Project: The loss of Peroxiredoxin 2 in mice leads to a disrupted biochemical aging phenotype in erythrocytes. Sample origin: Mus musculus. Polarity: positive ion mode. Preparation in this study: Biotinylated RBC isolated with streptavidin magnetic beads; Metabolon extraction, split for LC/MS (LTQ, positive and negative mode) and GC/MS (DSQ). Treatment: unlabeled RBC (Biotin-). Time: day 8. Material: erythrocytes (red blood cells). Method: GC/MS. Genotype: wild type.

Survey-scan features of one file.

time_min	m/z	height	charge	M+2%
4.73	195.7	1.1e5	-	-
4.73	269.3	1.0e5	-	-
4.73	60.1	8.7e4	-	-
4.73	82.2	8.5e4	-	-
4.73	51.2	7.7e4	-	-
4.73	194.1	6.6e4	-	-
4.74	91.0	1.2e5	-	-
4.74	80.9	1.0e5	-	-
4.74	89.1	9.1e4	-	-
4.74	133.1	1.3e5	-	-
4.74	205.7	8.4e4	-	-
4.75	103.0	3.0e5	-	-
4.75	146.0	2.7e5	-	-
4.75	114.7	2.6e5	-	-
4.75	114.0	2.4e5	-	-
4.75	191.2	2.2e5	-	-
4.75	189.2	1.3e5	-	-
4.75	218.2	1.2e5	-	-
4.75	61.1	1.2e5	-	-
4.75	101.9	1.0e5	-	-
4.75	93.6	7.1e4	-	-
4.75	144.7	6.8e4	-	-
4.75	192.1	2.0e5	-	-
4.75	66.0	2.0e5	-	-
4.75	132.9	1.9e5	-	-
4.75	101.1	1.5e5	-	-
4.75	94.2	1.0e5	-	-
4.75	93.1	7.2e4	-	-
4.75	66.7	7.0e4	-	-
4.77	187.7	7.1e4	-	-
4.77	163.1	7.8e4	-	-
4.77	96.1	2.0e5	-	-
4.78	68.1	1.8e5	-	-
4.80	355.0	6.5e4	-	-
4.81	206.1	6.7e4	-	-
4.81	206.5	1.1e5	-	-
4.83	266.8	8.7e4	-	-
4.84	86.1	1.2e5	-	-
4.84	282.0	6.5e4	-	-
4.85	61.1	2.7e5	-	-
4.85	97.3	9.9e4	-	-
4.85	90.0	7.3e4	-	-
4.85	60.1	6.6e4	-	-
4.86	70.1	3.0e5	-	-
4.86	54.2	2.7e5	-	-
4.86	91.1	2.0e5	-	-
4.86	57.1	2.0e5	-	-
4.86	106.9	1.9e5	-	-
4.86	66.1	1.3e5	-	-
4.86	79.1	1.3e5	-	-
4.86	187.6	1.2e5	-	-
4.86	53.1	8.6e4	-	-
4.86	267.0	1.1e5	-	-
4.86	68.4	9.9e4	-	-
4.86	130.8	7.1e4	-	-
4.86	169.1	6.9e4	-	-
4.86	154.1	1.4e5	-	-
4.87	100.1	9.0e4	-	-
4.87	96.8	6.9e4	-	-
4.88	209.1	1.9e5	-	-
4.88	203.3	1.8e5	-	-
4.88	141.5	1.1e5	-	-
4.88	118.1	6.3e4	-	-
4.89	56.2	2.7e5	-	-
4.89	101.1	1.5e5	-	-
4.89	142.0	1.5e5	-	-
4.89	116.2	1.2e5	-	-
4.89	189.2	8.3e4	-	-
4.89	60.1	8.3e4	-	-
4.89	84.1	7.6e4	-	-
4.89	127.0	7.0e4	-	-
4.89	71.9	2.4e5	-	-
4.89	87.1	8.0e4	-	-
4.89	78.0	6.5e4	-	-
4.89	282.4	6.2e4	-	-
4.89	97.2	6.4e4	-	-
4.91	355.3	6.8e4	-	-
4.91	193.2	8.9e4	-	-
4.91	71.1	1.7e5	-	-
4.91	206.2	1.5e5	-	-
4.91	132.4	9.2e4	-	-
4.91	81.3	9.1e4	-	-
4.91	115.0	7.3e4	-	-
4.91	267.2	7.2e4	-	-
4.91	61.1	6.8e4	-	-
4.92	86.1	3.0e5	-	-
4.92	80.7	2.9e5	-	-
4.92	58.1	2.6e5	-	-
4.92	205.1	2.5e5	-	-
4.92	131.1	2.5e5	-	-
4.92	94.6	2.0e5	-	-
4.92	133.1	2.0e5	-	-
4.92	132.0	1.5e5	-	-
4.92	87.1	1.5e5	-	-
4.92	80.3	1.2e5	-	-
4.92	57.2	1.2e5	-	-
4.92	67.0	1.1e5	-	-
4.92	117.1	1.1e5	-	-
4.92	60.1	8.5e4	-	-
4.92	55.1	8.2e4	-	-
